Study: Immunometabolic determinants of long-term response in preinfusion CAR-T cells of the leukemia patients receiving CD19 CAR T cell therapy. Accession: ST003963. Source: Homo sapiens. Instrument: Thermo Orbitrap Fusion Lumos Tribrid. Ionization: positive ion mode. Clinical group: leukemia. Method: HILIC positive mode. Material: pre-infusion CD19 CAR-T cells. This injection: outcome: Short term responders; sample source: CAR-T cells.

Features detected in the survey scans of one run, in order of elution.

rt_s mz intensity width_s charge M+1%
588 301.983 2.0e5 22 - -
588 179.991 1.7e5 19 - -
588 220.967 1.4e5 23 - -
588 346.020 1.3e5 12 - -
588 185.059 1.1e5 17 - -
588 124.052 9.0e5 2 - -
588 144.032 4.9e5 21 - -
588 275.025 1.2e5 19 - -
588 279.050 1.1e5 20 - -
589 74.096 9.3e5 5 - -
589 167.055 1.7e5 17 - -
589 260.958 1.5e5 17 - -
589 168.052 1.2e5 20 - -
589 206.027 9.1e4 15 - -
589 184.057 9.9e4 13 - -
590 281.939 3.5e5 28 - -
590 343.960 8.9e4 11 - -
590 322.916 9.9e4 45 - -
592 87.092 5.5e5 7 - -
593 175.985 2.9e5 154 - -
595 74.096 1.0e6 5 - -
596 123.055 7.9e5 4 - -
596 360.871 1.2e5 28 - -
597 154.977 2.8e5 132 - -
598 137.071 1.3e5 57 - -
598 87.092 5.6e5 3 - -
600 90.091 4.2e5 119 - -
600 123.055 7.8e5 4 - -
600 87.092 5.3e5 4 - -
602 124.052 9.3e5 14 - -
604 74.096 9.0e5 6 - -
605 87.092 6.0e5 2 1 5
605 113.071 3.4e5 88 - -
607 123.055 9.1e5 6 - -
607 87.092 6.0e5 3 - -
609 202.994 1.8e5 150 - -
610 87.092 6.0e5 4 - -
611 74.096 8.5e5 8 - -
611 96.044 4.0e5 11 - -
611 111.055 3.2e5 39 - -
612 123.055 8.8e5 7 - -
614 200.005 2.1e5 150 - -
616 123.055 8.7e5 4 - -
616 536.165 6.3e5 477 - -
618 87.092 5.6e5 3 - -
618 96.044 3.6e5 3 - -
620 90.091 4.5e5 26 - -
621 129.102 3.9e5 98 - -
621 137.071 1.3e5 8 - -
621 123.055 9.6e5 8 - -
621 87.092 6.3e5 4 1 5
621 98.071 1.2e5 3 - -
624 87.092 5.9e5 2 - -
625 127.087 4.0e5 196 - -
627 87.092 6.3e5 3 - -
631 123.055 9.5e5 3 - -
631 87.092 6.0e5 6 - -
631 111.055 3.0e5 4 - -
634 96.044 4.2e5 13 - -
637 87.092 6.5e5 8 - -
637 163.968 1.9e5 78 - -
638 123.055 1.1e6 6 - -
638 206.992 1.0e5 33 - -
639 204.995 1.5e5 82 - -
639 96.044 4.7e5 5 - -
639 98.071 2.1e5 4 - -
639 124.087 1.0e5 8 - -
640 331.002 1.1e5 131 - -
642 74.096 7.2e5 10 - -
642 96.044 4.1e5 2 - -
643 165.965 1.2e5 76 - -
644 329.005 3.7e5 137 - -
644 74.096 7.1e5 5 - -
644 87.092 6.8e5 4 - -
644 129.102 4.4e5 27 - -
644 127.087 4.1e5 22 - -
645 96.044 4.8e5 5 - -
646 167.964 8.7e4 74 - -
648 111.055 3.7e5 15 - -
648 123.055 1.1e6 8 - -
650 371.101 1.4e5 172 1 39
651 96.044 4.9e5 3 - -
651 100.076 3.6e5 212 - -
651 111.055 3.3e5 5 - -
651 202.000 2.0e5 115 - -
651 185.092 1.9e5 126 - -
651 177.981 1.3e5 138 - -
651 125.036 1.5e5 90 - -
653 74.096 7.5e5 5 - -
655 137.071 1.6e5 35 - -
655 175.001 1.5e5 133 - -
656 87.092 7.9e5 12 - -
656 90.091 5.7e5 16 - -
656 129.102 4.9e5 9 1 9
657 198.951 9.9e4 54 - -
657 537.166 2.9e5 472 - -
658 74.096 7.6e5 3 - -
658 157.975 6.3e5 153 - -
659 90.091 5.8e5 7 - -
659 96.044 5.4e5 8 - -
659 139.988 5.0e5 154 - -
660 141.102 1.1e5 66 - -
660 116.090 9.1e4 66 - -
661 74.096 7.1e5 3 - -
661 96.044 5.3e5 2 - -
661 159.970 2.6e5 148 - -
661 72.044 1.9e5 125 - -
661 167.081 1.1e5 112 - -
661 127.087 4.5e5 12 - -
663 96.044 5.2e5 2 - -
663 126.055 3.8e5 79 - -
663 327.008 3.5e5 162 - -
663 169.097 1.5e5 126 - -
665 152.047 6.2e5 226 - -
665 173.092 1.2e5 110 - -
665 74.096 7.3e5 5 - -
665 96.044 5.3e5 5 - -
665 163.133 1.1e5 145 - -
665 248.106 9.3e4 107 - -
666 354.867 1.9e5 59 - -
666 215.139 1.4e5 83 - -
666 280.954 1.0e5 65 - -
668 145.097 5.2e5 125 - -
668 217.105 1.7e5 61 - -
668 134.071 8.6e4 63 - -
669 210.100 8.6e4 11 - -
669 74.096 7.5e5 3 - -
670 104.992 1.8e5 74 - -
670 173.078 8.5e4 13 - -
670 90.091 5.7e5 9 - -
670 332.885 1.4e5 61 - -
671 87.092 7.9e5 14 - -
671 96.044 6.1e5 6 - -
671 125.071 3.4e5 113 - -
672 127.087 4.7e5 10 - -
672 256.890 1.8e5 49 - -
673 93.021 2.9e5 84 - -
675 189.123 1.3e5 71 - -
675 170.081 9.3e4 112 - -
675 87.092 8.7e5 13 1 7
675 74.096 7.4e5 3 - -
675 132.121 2.1e5 77 - -
675 139.087 1.1e5 119 - -
676 90.091 6.5e5 11 - -
676 96.044 5.9e5 5 - -
676 100.076 3.7e5 25 - -
676 195.968 2.3e5 49 - -
676 139.018 1.2e5 19 - -
676 135.055 9.5e4 72 - -
677 97.991 2.2e5 42 - -
677 74.060 1.3e5 78 - -
677 154.005 1.1e5 41 - -
677 297.917 1.0e5 31 - -
677 74.096 7.4e5 3 - -
677 193.064 1.1e5 65 - -
678 177.958 2.5e5 45 - -
678 116.986 1.0e5 40 - -
679 114.055 1.7e5 116 - -
679 143.995 1.0e5 37 - -
680 113.071 4.5e5 53 - -
680 104.071 4.4e5 21 - -
680 151.097 2.4e5 83 - -
680 173.128 9.1e5 116 - -
680 127.087 4.9e5 9 - -
680 143.118 1.5e5 92 - -
680 89.071 1.2e5 75 - -
681 109.076 1.7e5 143 - -
681 87.044 1.5e5 124 - -
681 120.056 1.0e5 52 - -
681 187.144 1.0e5 100 - -
681 155.082 2.4e5 132 - -
681 100.039 1.1e5 80 - -
682 237.979 3.6e5 45 - -
682 315.964 1.5e5 40 - -
682 218.984 5.9e5 47 - -
682 201.123 3.9e5 122 1 15
682 98.975 2.1e5 41 - -
682 141.005 2.0e5 39 - -
682 335.947 1.4e5 29 - -
683 72.081 1.3e5 135 - -
683 200.023 1.1e6 40 - -
683 180.979 5.9e5 40 - -
683 275.935 4.2e5 56 - -
683 338.968 1.3e5 28 - -
683 112.978 1.2e5 41 - -
683 256.964 9.9e4 27 - -
684 218.934 2.5e5 44 - -
684 351.919 9.6e4 36 - -
684 297.991 3.4e5 32 - -
684 187.108 2.8e5 152 - -
684 313.964 2.0e5 31 - -
684 214.988 1.5e5 72 - -
684 111.984 9.9e4 35 - -
685 262.982 2.2e5 39 - -
686 110.060 2.2e5 190 - -
686 253.951 1.6e5 51 - -
686 199.039 1.2e5 37 - -
686 160.116 1.8e5 113 - -
686 247.008 9.8e4 57 - -
687 101.107 3.2e5 159 - -
687 153.979 1.5e5 48 - -
687 242.983 1.3e5 63 - -
687 174.132 8.9e4 66 - -
688 99.092 8.7e4 73 - -
688 96.056 8.6e4 48 - -
688 88.076 2.3e5 152 - -
688 137.071 1.7e5 42 - -
688 195.006 9.5e4 38 - -
689 104.071 3.7e5 46 - -
689 158.972 1.1e5 40 - -
689 74.096 7.9e5 9 - -
689 199.999 1.8e5 61 - -
689 198.989 1.1e5 36 - -
689 199.108 9.7e4 78 - -
689 198.004 9.4e4 34 - -
689 177.007 8.7e4 39 - -
690 96.044 5.9e5 5 - -
690 278.954 9.9e4 28 - -
690 113.964 1.1e5 40 - -
690 178.072 9.4e4 113 - -
690 215.103 8.6e4 72 - -
691 173.985 3.2e5 44 - -
691 127.087 4.5e5 3 1 9
692 291.907 2.3e5 100 - -
692 196.951 2.2e5 37 - -
692 234.907 1.5e5 48 - -
692 149.071 1.2e5 75 - -
692 95.018 9.8e4 72 - -
692 272.862 8.9e4 60 - -
692 87.092 8.6e5 17 - -
692 157.097 2.4e5 136 - -
692 103.087 1.2e5 102 - -
692 161.092 1.1e5 116 - -
692 140.068 9.8e4 95 - -
693 145.134 5.7e5 113 - -
693 114.066 2.2e5 216 - -
694 96.044 5.9e5 3 - -
694 129.102 5.2e5 39 - -
694 132.102 2.2e5 232 - -
694 114.111 1.7e5 79 - -
694 111.055 4.3e5 81 - -
694 175.108 1.2e5 66 - -
694 482.405 1.0e5 8 - -
694 153.066 1.0e5 119 - -
695 171.113 1.1e5 68 - -
695 193.930 1.9e5 68 - -
695 376.849 8.9e4 57 - -
696 200.201 1.8e5 20 - -
696 438.379 1.2e5 7 - -
696 199.169 1.1e5 126 - -
696 256.300 1.4e5 8 - -
697 214.253 1.0e5 12 - -
697 274.274 4.5e5 11 1 17
697 234.957 1.7e5 56 - -
697 125.056 1.3e5 104 - -
697 115.123 1.3e5 82 - -
697 290.269 1.2e5 5 - -
697 200.237 1.2e5 8 - -
698 192.102 1.1e5 18 - -
698 171.076 1.1e5 131 - -
698 230.248 8.9e4 9 - -
698 139.050 1.1e5 119 - -
699 149.023 1.2e5 14 - -
699 371.316 1.1e5 119 - -
700 391.284 1.7e5 8 - -
700 150.091 1.6e5 25 - -
700 142.159 1.2e5 16 - -
701 187.225 8.4e5 19 1 7
701 203.220 4.7e5 15 - -
702 116.107 1.1e5 80 - -
703 313.889 9.3e4 79 - -
704 172.956 1.3e5 27 - -
704 87.092 5.7e5 4 - -
705 74.096 7.4e5 3 - -
705 83.060 5.2e5 47 - -
707 137.071 1.4e5 10 - -
708 74.096 7.4e5 11 - -
708 262.907 2.9e5 28 - -
709 142.948 6.5e5 39 - -
710 83.060 5.3e5 9 - -
710 87.092 4.8e5 5 - -
710 96.044 4.2e5 4 - -
711 164.930 2.3e5 34 - -
711 680.480 2.3e5 12 1 47
712 663.454 1.0e6 11 1 45
712 685.435 9.4e4 10 1 46
713 236.998 1.7e5 46 - -
716 83.060 5.1e5 5 1 7
720 74.096 7.6e5 3 - -
720 96.044 3.7e5 10 - -
722 74.096 7.6e5 2 - -
723 241.023 1.7e5 40 - -
725 83.060 5.0e5 5 - -
732 178.283 1.5e5 2 - -
733 74.096 7.4e5 17 - -
734 124.087 4.4e5 2 - -
734 85.076 3.6e5 2 - -
736 107.967 1.2e5 71 - -
741 115.087 5.2e5 7 - -
742 131.118 8.4e5 10 - -
742 98.071 2.6e5 6 - -
743 83.060 5.4e5 23 - -
743 266.173 1.2e5 122 - -
744 124.087 3.2e5 2 - -
744 85.076 8.8e5 2 - -
747 131.118 7.3e5 3 - -
747 85.076 6.0e5 2 - -
747 124.087 2.9e5 3 - -
747 98.071 2.6e5 3 - -
748 115.087 5.0e5 24 - -
749 74.096 8.0e5 28 - -
750 131.118 6.7e5 2 - -
752 131.118 6.6e5 3 - -
753 110.071 1.7e5 4 - -
755 85.076 6.6e5 3 - -
755 124.087 9.2e5 2 - -
755 98.071 6.0e5 3 - -
756 162.907 1.0e5 70 - -
759 131.118 6.9e5 8 - -
759 83.060 6.7e5 13 - -
759 85.076 9.9e5 2 - -
759 124.087 9.2e5 2 - -
764 140.082 2.5e5 3 - -
766 131.118 7.3e5 9 - -
767 124.087 8.5e5 3 - -
770 83.060 6.4e5 7 - -
771 115.086 4.6e5 4 - -
771 98.071 6.2e5 2 - -
772 74.096 8.0e5 5 - -
774 178.284 1.1e5 20 - -
775 83.060 7.1e5 6 - -
775 110.071 4.0e5 3 - -
775 122.071 2.6e5 7 - -
777 131.118 7.1e5 5 - -
778 98.071 1.0e6 5 - -
778 123.055 8.0e5 4 - -
778 83.060 7.9e5 13 - -
780 114.091 3.7e5 57 - -
780 131.118 7.0e5 6 - -
781 124.052 9.6e5 13 - -
782 74.096 8.3e5 9 - -
782 123.055 8.0e5 10 - -
784 98.071 1.1e6 3 - -
784 140.082 3.1e5 3 - -
784 126.103 1.2e5 7 - -
785 74.096 8.1e5 3 - -
786 131.118 7.6e5 14 - -
786 87.080 8.9e4 80 - -
792 178.284 1.2e5 14 - -
792 387.199 8.6e4 128 - -
795 83.060 7.4e5 6 - -
795 383.205 9.2e4 64 - -
796 124.052 9.5e5 4 - -
797 83.060 8.7e5 2 - -
797 99.055 4.9e5 39 - -
797 110.071 4.7e5 13 - -
797 122.071 4.2e5 8 - -
797 112.087 2.8e5 6 - -
797 153.114 1.5e5 14 - -
797 149.082 1.5e5 17 - -
797 176.093 1.1e5 7 - -
797 178.109 1.1e5 15 - -
797 165.113 9.9e4 5 - -
797 381.189 8.7e4 104 - -
801 83.060 8.8e5 11 - -
802 74.096 1.0e6 18 - -
802 124.052 8.7e5 7 - -
804 74.096 1.0e6 4 - -
804 123.055 7.4e5 2 - -
804 293.175 8.6e4 34 - -
806 124.052 9.3e5 14 - -
806 211.993 9.7e4 17 - -
807 86.079 1.3e5 18 - -
808 526.431 9.2e4 24 - -
809 131.118 7.6e5 50 - -
809 300.202 8.8e4 44 - -
810 140.082 3.7e5 9 - -
810 101.035 8.8e4 7 - -
810 154.072 1.0e5 89 - -
812 178.284 1.2e5 20 - -
812 684.202 1.0e5 168 - -
812 330.191 9.0e4 48 - -
816 313.163 1.0e5 83 - -
818 83.060 1.0e6 5 - -
820 178.109 1.1e5 20 - -
820 136.076 8.8e4 11 - -
820 283.175 9.7e4 40 - -
821 99.055 7.4e5 7 - -
821 140.082 4.9e5 6 - -
821 122.071 4.7e5 9 - -
821 190.109 1.5e5 12 - -
821 119.082 1.1e5 9 - -
821 182.092 9.8e4 18 - -
822 113.071 9.1e5 6 - -
822 101.071 7.1e5 5 - -
822 110.071 5.3e5 16 - -
822 112.087 3.0e5 17 - -
822 167.093 1.1e5 21 - -
825 408.223 1.0e5 64 - -
825 100.050 9.7e4 54 - -
